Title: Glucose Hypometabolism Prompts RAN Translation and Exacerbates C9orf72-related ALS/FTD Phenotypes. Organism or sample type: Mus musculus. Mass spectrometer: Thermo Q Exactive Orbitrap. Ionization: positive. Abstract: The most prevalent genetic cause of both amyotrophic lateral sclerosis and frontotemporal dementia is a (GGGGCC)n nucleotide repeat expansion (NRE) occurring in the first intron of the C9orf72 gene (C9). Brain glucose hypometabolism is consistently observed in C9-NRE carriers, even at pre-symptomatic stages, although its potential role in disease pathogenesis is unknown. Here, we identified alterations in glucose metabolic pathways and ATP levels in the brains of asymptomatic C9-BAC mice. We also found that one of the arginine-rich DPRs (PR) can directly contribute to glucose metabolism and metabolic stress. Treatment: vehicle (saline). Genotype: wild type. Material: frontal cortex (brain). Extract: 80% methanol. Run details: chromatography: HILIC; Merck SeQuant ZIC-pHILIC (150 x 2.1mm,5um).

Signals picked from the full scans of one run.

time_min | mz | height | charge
2.07 | 579.371 | 5.5e5 | -
2.07 | 76.378 | 5.5e5 | -
2.07 | 205.143 | 5.1e5 | -
2.07 | 78.880 | 4.0e5 | -
2.07 | 429.272 | 3.8e5 | -
2.07 | 73.988 | 3.7e5 | -
2.07 | 554.355 | 3.7e5 | -
2.07 | 222.169 | 3.5e5 | -
2.07 | 743.464 | 3.5e5 | -
2.07 | 308.242 | 3.1e5 | -
2.07 | 76.434 | 2.9e5 | -
2.09 | 71.487 | 5.6e5 | -
2.09 | 73.933 | 5.4e5 | -
2.09 | 78.824 | 4.7e5 | -
2.09 | 91.055 | 4.2e5 | -
2.09 | 81.270 | 3.8e5 | -
2.09 | 83.716 | 3.4e5 | -
2.09 | 71.543 | 3.3e5 | -
2.09 | 71.598 | 1.4e5 | -
2.11 | 800.001 | 2.5e5 | -
2.11 | 74.101 | 1.2e5 | -
2.13 | 916.564 | 3.5e5 | -
2.13 | 74.045 | 3.4e5 | -
2.13 | 697.893 | 1.3e5 | -
2.13 | 250.200 | 1.1e5 | -
2.15 | 557.357 | 3.1e5 | -
2.15 | 424.276 | 2.4e5 | -
2.15 | 452.947 | 2.2e5 | 3
2.15 | 909.565 | 1.2e5 | -
2.17 | 960.590 | 4.4e5 | 1
2.17 | 416.248 | 2.7e5 | -
2.17 | 233.174 | 2.5e5 | -
2.17 | 524.651 | 2.4e5 | -
2.19 | 601.383 | 4.5e5 | -
2.19 | 266.159 | 3.1e5 | -
2.19 | 372.221 | 2.7e5 | -
2.19 | 249.132 | 2.4e5 | -
2.19 | 497.311 | 1.1e5 | -
2.19 | 712.422 | 8.1e4 | -
2.21 | 217.106 | 5.9e5 | -
2.21 | 332.314 | 3.1e5 | -
2.21 | 872.538 | 2.6e5 | 1
2.21 | 76.491 | 2.1e5 | -
2.21 | 460.273 | 1.8e5 | -
2.23 | 239.088 | 5.5e5 | -
2.23 | 740.460 | 2.9e5 | -
2.23 | 401.762 | 2.8e5 | -
2.23 | 828.512 | 2.7e5 | -
2.23 | 784.486 | 2.5e5 | 1
2.23 | 228.195 | 2.4e5 | -
2.23 | 328.195 | 2.3e5 | -
2.23 | 495.300 | 2.1e5 | -
2.23 | 78.937 | 1.8e5 | -
2.23 | 623.868 | 1.8e5 | -
2.23 | 605.706 | 1.7e5 | -
2.23 | 667.894 | 1.6e5 | -
2.23 | 531.992 | 1.2e5 | -
2.23 | 509.976 | 8.6e4 | -
2.26 | 696.434 | 4.7e5 | 1
2.26 | 234.133 | 4.2e5 | -
2.26 | 284.169 | 3.0e5 | -
2.26 | 576.352 | 1.6e5 | -
2.28 | 608.382 | 4.6e5 | 1
2.28 | 652.408 | 4.4e5 | 1
2.28 | 379.749 | 2.0e5 | -
2.28 | 446.290 | 1.9e5 | -
2.28 | 612.875 | 1.7e5 | -
2.28 | 532.665 | 1.7e5 | -
2.28 | 755.945 | 1.1e5 | -
2.30 | 325.221 | 5.7e5 | 1
2.30 | 342.247 | 3.9e5 | 1
2.30 | 347.202 | 1.5e5 | -
2.32 | 146.117 | 2.6e5 | -
2.32 | 240.143 | 2.3e5 | -
2.32 | 332.295 | 1.6e5 | -
2.32 | 91.111 | 1.3e5 | -
2.32 | 302.268 | 1.2e5 | -
2.32 | 698.396 | 1.0e5 | -
2.32 | 568.676 | 9.2e4 | -
2.32 | 270.190 | 5.3e4 | -
2.34 | 685.430 | 2.6e5 | -
2.34 | 487.974 | 2.1e5 | -
2.34 | 223.117 | 1.1e5 | -
2.34 | 191.142 | 1.1e5 | -
2.34 | 216.195 | 9.7e4 | -
2.34 | 562.106 | 8.8e4 | -
2.34 | 163.129 | 4.6e4 | -
2.36 | 304.283 | 4.6e5 | 1
2.36 | 181.169 | 3.3e5 | -
2.36 | 502.652 | 1.7e5 | -
2.36 | 209.138 | 1.3e5 | -
2.36 | 656.906 | 1.2e5 | -
2.36 | 602.372 | 9.3e4 | -
2.38 | 180.101 | 1.3e5 | -
2.38 | 675.881 | 1.1e5 | -
2.38 | 117.091 | 1.1e5 | -
2.38 | 196.117 | 9.2e4 | -
2.38 | 734.435 | 9.1e4 | -
2.40 | 210.169 | 4.4e5 | -
2.40 | 122.096 | 4.0e5 | -
